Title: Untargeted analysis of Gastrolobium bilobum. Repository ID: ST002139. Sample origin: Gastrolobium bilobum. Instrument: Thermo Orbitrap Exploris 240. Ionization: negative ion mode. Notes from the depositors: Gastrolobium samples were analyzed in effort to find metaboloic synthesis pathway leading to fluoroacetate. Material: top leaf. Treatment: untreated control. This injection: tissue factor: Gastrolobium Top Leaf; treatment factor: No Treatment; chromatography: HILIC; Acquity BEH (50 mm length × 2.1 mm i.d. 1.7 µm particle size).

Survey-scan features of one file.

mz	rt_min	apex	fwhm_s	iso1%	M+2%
341.161	0.18	8.2e4	1	-	-
249.150	0.18	8.2e4	1	-	-
197.020	0.18	7.6e4	1	-	-
423.139	0.18	7.2e4	1	-	-
455.264	0.18	7.1e4	1	-	-
210.077	0.18	6.0e4	1	-	-
271.155	0.18	5.6e4	3	-	-
393.169	0.18	5.6e4	1	-	-
186.934	0.18	5.2e4	3	-	-
430.227	0.19	5.3e5	1	28	-
403.208	0.19	3.2e5	1	-	-
240.161	0.19	3.0e5	1	22	-
325.202	0.19	2.5e5	1	24	-
401.230	0.19	1.3e5	1	-	-
394.220	0.19	1.2e5	1	-	-
405.205	0.19	1.1e5	1	-	-
434.214	0.19	1.0e5	1	-	-
198.988	0.19	8.8e4	1	-	-
417.261	0.19	8.5e4	1	-	-
169.051	0.19	7.4e4	1	-	-
283.155	0.19	7.3e4	2	-	-
321.139	0.19	7.2e4	1	-	-
591.262	0.19	6.7e4	1	-	-
281.176	0.19	6.6e4	1	-	-
325.129	0.19	6.5e4	1	-	-
323.187	0.19	6.1e4	1	-	-
307.080	0.19	5.7e4	1	-	-
238.072	0.19	5.6e4	1	-	-
225.150	0.19	5.5e4	1	-	-
379.211	0.19	5.5e4	1	-	-
267.066	0.19	5.3e4	1	-	-
349.867	0.19	5.3e4	2	-	-
297.134	0.19	5.2e4	1	-	-
274.177	0.19	4.0e5	1	-	-
418.220	0.19	3.7e5	1	19	-
416.338	0.19	3.5e5	1	26	-
121.029	0.19	2.7e5	1	-	-
499.171	0.19	2.4e5	1	-	-
449.279	0.19	2.1e5	1	-	-
449.324	0.19	2.0e5	1	25	-
200.104	0.19	1.9e5	1	-	-
432.333	0.19	1.9e5	1	-	-
406.309	0.19	1.4e5	1	-	-
372.203	0.19	1.3e5	1	-	-
492.293	0.19	9.3e4	1	-	-
374.218	0.19	8.7e4	1	-	-
401.266	0.19	7.9e4	2	-	-
391.201	0.19	7.4e4	1	-	-
255.160	0.19	7.0e4	2	-	-
297.207	0.19	6.8e4	1	-	-
422.305	0.19	6.7e4	1	-	-
241.156	0.19	6.6e4	1	-	-
206.082	0.19	5.6e4	1	-	-
408.306	0.19	5.6e4	1	-	-
337.173	0.19	5.5e5	1	14	-
433.328	0.19	4.9e5	1	29	-
320.183	0.19	4.0e5	1	-	-
209.155	0.19	3.2e5	1	-	-
299.150	0.19	2.9e5	1	-	-
310.154	0.19	2.0e5	1	-	-
446.313	0.19	1.9e5	2	-	-
420.289	0.19	1.7e5	2	37	34
427.245	0.19	1.5e5	1	-	-
241.039	0.19	1.1e5	1	-	-
316.140	0.19	1.1e5	1	-	-
287.044	0.19	1.0e5	1	-	-
436.284	0.19	9.6e4	2	-	-
357.192	0.19	8.8e4	1	-	-
447.166	0.19	8.8e4	1	-	-
199.061	0.19	7.6e4	1	-	-
259.119	0.19	6.8e4	1	-	-
219.099	0.19	5.9e5	1	-	-
447.307	0.19	5.5e5	2	25	-
165.056	0.19	3.9e5	1	-	-
463.302	0.19	3.1e5	1	24	-
99.020	0.19	2.3e5	1	-	-
356.171	0.19	1.7e5	1	-	-
233.103	0.19	9.3e4	1	-	-
287.086	0.19	8.3e4	1	-	-
229.181	0.19	8.1e4	1	-	-
176.035	0.19	7.3e4	1	-	-
171.831	0.19	6.1e4	2	-	-
209.070	0.19	6.0e4	1	-	-
341.233	0.19	6.0e4	2	-	-
420.187	0.19	5.9e4	1	-	-
311.187	0.20	1.3e5	1	-	-
241.145	0.20	1.3e5	2	-	-
483.162	0.20	1.2e5	1	-	-
169.834	0.20	8.8e4	2	-	-
407.169	0.20	8.8e4	1	-	-
285.134	0.20	6.9e4	2	-	-
321.211	0.20	5.1e5	1	21	-
453.259	0.20	3.4e5	1	-	-
407.253	0.20	1.5e5	1	-	-
439.190	0.20	1.3e5	1	-	-
395.244	0.20	8.5e4	1	-	-
456.143	0.20	5.9e4	1	-	-
96.020	0.20	5.6e4	2	-	-
313.202	0.20	5.6e5	2	19	-
331.188	0.20	3.7e5	1	14	-
183.005	0.20	2.8e5	1	-	-
313.239	0.20	1.5e5	2	23	-
303.156	0.20	1.4e5	1	-	-
475.071	0.20	1.3e5	1	-	-
382.185	0.20	1.2e5	1	-	-
195.066	0.20	9.2e4	1	-	-
473.074	0.20	9.0e4	1	-	-
458.240	0.20	8.7e4	1	-	-
186.920	0.20	8.6e4	1	-	-
304.169	0.20	8.2e4	1	-	-
333.167	0.20	8.1e4	1	-	-
320.147	0.20	6.5e4	1	-	-
345.203	0.20	5.8e4	1	-	-
483.102	0.20	6.5e5	1	21	97
315.254	0.20	4.3e5	1	17	-
249.150	0.20	3.3e5	1	-	-
500.092	0.20	2.7e5	1	18	90
378.250	0.20	1.5e5	1	-	-
321.058	0.20	1.2e5	1	-	-
135.971	0.20	1.2e5	1	-	-
236.068	0.20	7.6e4	1	-	-
285.207	0.20	7.6e4	2	-	-
439.153	0.20	6.0e4	1	-	-
216.099	0.21	3.1e5	1	-	-
279.095	0.21	3.0e5	1	-	-
495.257	0.21	2.0e5	1	24	23
227.129	0.21	1.7e5	2	18	-
51.032	0.21	1.4e5	1	-	-
420.235	0.21	1.2e5	2	-	-
239.056	0.21	1.2e5	1	-	-
573.273	0.21	7.9e4	1	-	-
330.092	0.21	7.6e4	1	-	-
527.267	0.21	7.1e4	1	-	-
314.013	0.21	6.5e5	1	10	-
200.020	0.21	2.3e5	1	-	-
207.078	0.21	9.2e4	1	-	-
237.994	0.21	9.1e4	1	-	-
393.197	0.21	8.5e4	1	-	-
277.884	0.21	7.7e4	1	-	-
364.010	0.21	5.7e4	1	-	-
270.073	0.21	5.4e4	1	-	-
466.175	0.21	4.0e5	1	24	-
173.009	0.21	3.0e5	1	-	-
235.997	0.21	2.1e5	1	-	-
57.976	0.21	1.7e5	1	-	-
155.874	0.21	1.3e5	1	-	-
259.003	0.21	1.3e5	1	-	-
332.022	0.21	7.2e4	1	-	-
157.872	0.21	6.9e4	1	-	-
279.163	0.21	6.8e4	1	-	-
215.165	0.21	6.3e4	2	-	-
72.993	0.21	6.2e4	1	-	-
345.132	0.21	5.9e4	1	-	-
225.017	0.21	3.0e5	1	-	-
299.187	0.21	2.8e5	1	21	-
257.819	0.21	2.5e5	3	-	-
255.822	0.21	2.4e5	3	-	-
254.176	0.21	1.9e5	1	-	-
333.136	0.21	1.5e5	1	-	-
158.925	0.21	1.4e5	1	-	-
350.125	0.21	1.4e5	1	-	-
134.895	0.21	1.4e5	4	-	-
225.113	0.21	1.4e5	2	-	-
129.936	0.21	1.2e5	4	-	-
153.869	0.21	7.0e4	2	-	-
227.054	0.21	5.6e4	4	-	-
155.866	0.21	5.3e4	2	-	-
224.909	0.21	5.3e4	1	-	-
271.192	0.22	1.6e5	1	23	-
449.323	0.22	1.3e5	1	-	-
409.253	0.22	1.1e5	1	-	-
213.880	0.22	7.8e4	2	-	-
122.025	0.22	6.7e4	1	-	-
259.191	0.22	5.5e4	1	-	-
378.047	0.22	3.3e5	1	18	-
472.249	0.22	2.7e5	1	22	-
211.061	0.22	1.8e5	1	-	-
250.006	0.22	1.2e5	1	-	-
455.259	0.22	1.1e5	1	-	-
285.244	0.22	6.9e4	1	-	-
329.233	0.22	4.4e5	1	23	-
313.036	0.22	3.3e5	1	14	-
429.044	0.22	1.2e5	1	-	-
270.207	0.22	9.8e4	1	-	-
213.113	0.22	8.5e4	2	-	-
197.963	0.22	8.3e4	1	-	-
343.213	0.22	7.7e4	1	-	-
219.950	0.22	6.4e4	1	-	-
151.040	0.22	6.3e4	1	-	-
339.838	0.22	5.6e4	2	-	-
223.098	0.22	5.4e4	1	-	-
254.140	0.22	5.4e4	1	-	-
308.121	0.22	1.4e5	1	-	-
199.098	0.22	1.2e5	2	-	-
201.150	0.22	9.7e4	1	-	-
267.161	0.22	8.9e4	1	-	-
159.066	0.22	8.6e4	1	-	-
161.025	0.22	8.2e4	1	-	-
424.119	0.22	5.3e4	1	-	-
404.193	0.23	3.0e5	1	26	-
257.176	0.23	2.7e5	1	-	-
115.015	0.23	2.3e5	1	-	-
455.190	0.23	1.5e5	1	-	-
141.092	0.23	1.4e5	1	-	-
349.210	0.23	1.3e5	1	-	-
366.200	0.23	1.2e5	1	-	-
207.919	0.23	1.1e5	2	-	-
339.181	0.23	1.1e5	1	-	-
351.214	0.23	7.6e4	1	-	-
441.122	0.23	6.9e4	1	-	-
169.014	0.23	6.9e4	1	-	-
390.213	0.23	6.6e4	1	-	-
146.966	0.23	5.7e5	2	-	-
317.067	0.23	4.8e5	1	19	-
257.103	0.23	1.1e5	1	-	-
363.179	0.23	8.6e4	1	-	-
287.223	0.23	7.4e4	1	-	-
474.234	0.23	6.7e4	1	-	-
256.155	0.23	2.9e5	1	-	-
171.103	0.23	2.4e5	1	-	-
329.161	0.23	1.9e5	1	-	-
362.172	0.23	1.6e5	1	-	-
297.134	0.23	1.5e5	1	-	-
253.145	0.23	1.5e5	1	-	-
285.041	0.23	8.3e4	1	-	-
191.932	0.23	5.3e4	1	-	-
515.214	0.23	1.4e5	1	-	-
385.114	0.23	1.2e5	1	-	-
427.161	0.23	8.9e4	1	-	-
261.025	0.23	7.3e4	1	-	-
439.164	0.23	6.9e4	1	-	-
272.934	0.24	2.8e5	1	-	-
99.009	0.24	2.5e5	1	-	-
359.098	0.24	1.8e5	1	-	-
111.009	0.24	1.3e5	1	-	-
85.029	0.24	1.3e5	1	-	-
231.992	0.24	1.2e5	1	-	-
251.128	0.24	6.2e4	1	-	-
237.002	0.24	5.5e4	1	-	-
213.015	0.24	5.3e4	1	-	-
268.094	0.24	5.3e4	1	-	-
277.145	0.24	2.5e5	1	-	-
383.002	0.24	2.3e5	1	-	-
318.939	0.24	1.9e5	1	-	-
263.041	0.24	1.5e5	1	-	-
342.101	0.24	1.5e5	1	-	-
327.181	0.24	1.5e5	1	-	-
305.172	0.24	1.4e5	1	-	-
416.193	0.24	1.0e5	1	-	-
310.164	0.24	1.0e5	1	-	-
403.161	0.24	9.5e4	1	-	-
385.000	0.24	9.0e4	1	-	-
301.937	0.24	7.8e4	1	-	-
359.943	0.24	6.4e4	1	-	-
291.909	0.24	6.3e4	1	-	-
54.754	0.24	6.1e4	1	-	-
164.900	0.24	6.3e5	1	-	-
336.919	0.24	2.8e5	1	-	-
338.916	0.24	2.1e5	1	-	-
313.165	0.24	1.2e5	1	-	-
536.986	0.24	1.2e5	1	-	-
166.897	0.24	1.1e5	1	-	-
159.103	0.24	9.1e4	1	-	-
386.996	0.24	8.4e4	1	-	-
371.099	0.24	8.4e4	1	-	-
319.008	0.24	7.9e4	1	-	-
278.153	0.24	7.2e4	1	-	-
243.899	0.24	5.2e4	2	-	-
126.905	0.24	5.9e5	0	-	-
323.183	0.24	3.5e5	1	-	-
272.187	0.24	2.9e5	1	-	-
345.083	0.24	1.2e5	1	-	-
254.176	0.24	1.1e5	1	-	-
296.164	0.24	1.1e5	1	-	-
279.124	0.24	9.5e4	1	-	-
485.185	0.24	6.1e4	1	-	-
386.841	0.24	5.5e4	1	-	-
227.093	0.25	6.7e5	1	-	-
339.200	0.25	4.8e5	1	-	-
197.808	0.25	4.0e5	3	-	-
153.019	0.25	2.6e5	1	-	-
199.805	0.25	1.8e5	3	-	-
259.816	0.25	9.5e4	3	-	-
318.737	0.25	9.4e4	1	-	-
499.201	0.25	7.9e4	1	-	-
228.799	0.25	7.0e4	1	-	-
259.112	0.25	6.8e4	1	-	-
412.156	0.25	6.8e5	1	34	-
224.803	0.25	3.3e5	1	-	-
195.811	0.25	3.3e5	3	-	-
316.739	0.25	2.4e5	1	-	-
226.801	0.25	2.2e5	1	-	-
241.106	0.25	2.0e5	1	-	-
273.043	0.25	1.9e5	1	-	-
291.156	0.25	1.8e5	1	-	-
141.019	0.25	1.7e5	1	-	-
206.852	0.25	1.6e5	1	-	-
330.041	0.25	1.6e5	1	-	-
258.096	0.25	8.5e4	1	-	-
286.051	0.25	7.2e4	1	-	-
503.214	0.25	7.2e4	1	-	-
347.244	0.25	6.0e5	1	-	-
329.233	0.25	3.6e5	1	24	-
127.113	0.25	1.6e5	1	-	-
227.129	0.25	1.4e5	2	-	-
443.137	0.25	1.4e5	1	-	-
271.001	0.25	1.3e5	1	-	-
365.195	0.25	1.3e5	1	-	-
517.229	0.25	1.3e5	1	-	-
240.161	0.25	1.2e5	1	-	-
179.071	0.25	1.1e5	1	-	-
290.088	0.25	8.7e4	1	-	-
257.080	0.25	8.3e4	1	-	-
226.145	0.25	6.6e4	1	-	-
406.208	0.25	6.7e5	1	18	-
213.964	0.25	5.5e5	1	-	-
297.153	0.25	4.7e5	1	19	10
457.205	0.25	3.4e5	1	-	-
273.171	0.25	2.8e5	1	-	-
191.056	0.25	2.1e5	1	-	-
213.040	0.25	2.0e5	1	-	-
283.110	0.25	1.6e5	1	-	-
272.999	0.25	1.5e5	1	-	-
468.077	0.25	1.3e5	1	-	-
213.077	0.25	9.3e4	2	-	-
127.076	0.25	9.0e4	1	-	-
381.192	0.25	7.9e4	1	-	-
428.190	0.25	7.7e4	1	-	-
168.964	0.25	6.5e4	1	-	-
367.176	0.25	6.2e4	1	-	-
256.113	0.26	4.4e5	1	-	-
214.145	0.26	3.6e5	1	-	-
251.016	0.26	2.3e5	1	-	-
426.135	0.26	1.2e5	1	-	-
285.134	0.26	1.2e5	1	-	-
239.129	0.26	1.1e5	1	-	-
353.161	0.26	7.8e4	1	-	-
289.166	0.26	7.8e4	1	-	-
239.093	0.26	7.7e4	1	-	-
339.838	0.26	7.0e4	1	-	-
211.061	0.26	5.4e4	1	-	-
225.150	0.26	5.9e5	1	12	-
163.040	0.26	3.5e5	1	-	-
177.019	0.26	2.9e5	1	-	-
315.181	0.26	1.8e5	1	-	-
339.145	0.26	1.6e5	1	-	-
177.040	0.26	1.2e5	1	-	-
273.134	0.26	7.7e4	1	-	-
308.092	0.26	7.0e5	1	16	-
433.202	0.26	6.0e5	1	-	-
397.185	0.26	4.1e5	1	-	-
429.122	0.26	3.2e5	1	-	-
281.073	0.26	2.2e5	1	-	-
272.075	0.26	2.1e5	1	-	-
270.020	0.26	1.7e5	1	-	-
361.114	0.26	1.7e5	1	-	-
275.150	0.26	1.6e5	1	-	-
288.109	0.26	1.6e5	1	-	-
291.200	0.26	1.5e5	1	-	-
160.897	0.26	1.4e5	1	-	-
257.139	0.26	1.2e5	1	-	-
305.216	0.26	1.0e5	1	-	-
357.192	0.26	8.6e4	1	-	-
288.049	0.26	8.3e4	1	-	-
183.066	0.26	5.9e4	3	-	-
325.129	0.26	3.0e5	1	26	-
363.921	0.26	2.5e5	1	-	-
351.087	0.26	2.3e5	1	-	-
361.924	0.26	2.3e5	1	-	-
163.025	0.26	2.2e5	1	-	-
304.013	0.26	1.9e5	1	-	-
143.108	0.26	1.7e5	1	-	-
143.035	0.26	1.6e5	1	-	-
125.097	0.26	1.5e5	1	-	-
213.113	0.26	1.3e5	2	-	-
165.019	0.26	1.3e5	1	-	-
374.145	0.26	1.1e5	1	-	-
227.060	0.26	1.1e5	2	-	-
223.074	0.26	9.8e4	1	-	-
371.171	0.26	9.3e4	1	-	-
271.119	0.26	6.8e4	1	-	-
443.233	0.27	5.3e5	1	-	-
169.014	0.27	4.9e5	1	-	-
117.019	0.27	3.8e5	1	-	-
237.994	0.27	3.0e5	1	-	-
438.177	0.27	2.9e5	1	-	-
364.010	0.27	2.5e5	1	-	-
99.009	0.27	1.9e5	1	-	-
243.124	0.27	1.8e5	1	-	-
199.098	0.27	1.4e5	1	-	-
227.055	0.27	1.3e5	3	-	-
201.077	0.27	1.2e5	1	-	-
253.108	0.27	1.0e5	1	-	-
72.993	0.27	1.0e5	1	-	-
174.012	0.27	9.7e4	1	-	-
111.009	0.27	9.6e4	1	-	-
297.098	0.27	8.2e4	1	-	-
196.061	0.27	4.1e5	1	-	-
186.114	0.27	3.8e5	1	-	-
369.121	0.27	3.6e5	0	-	-
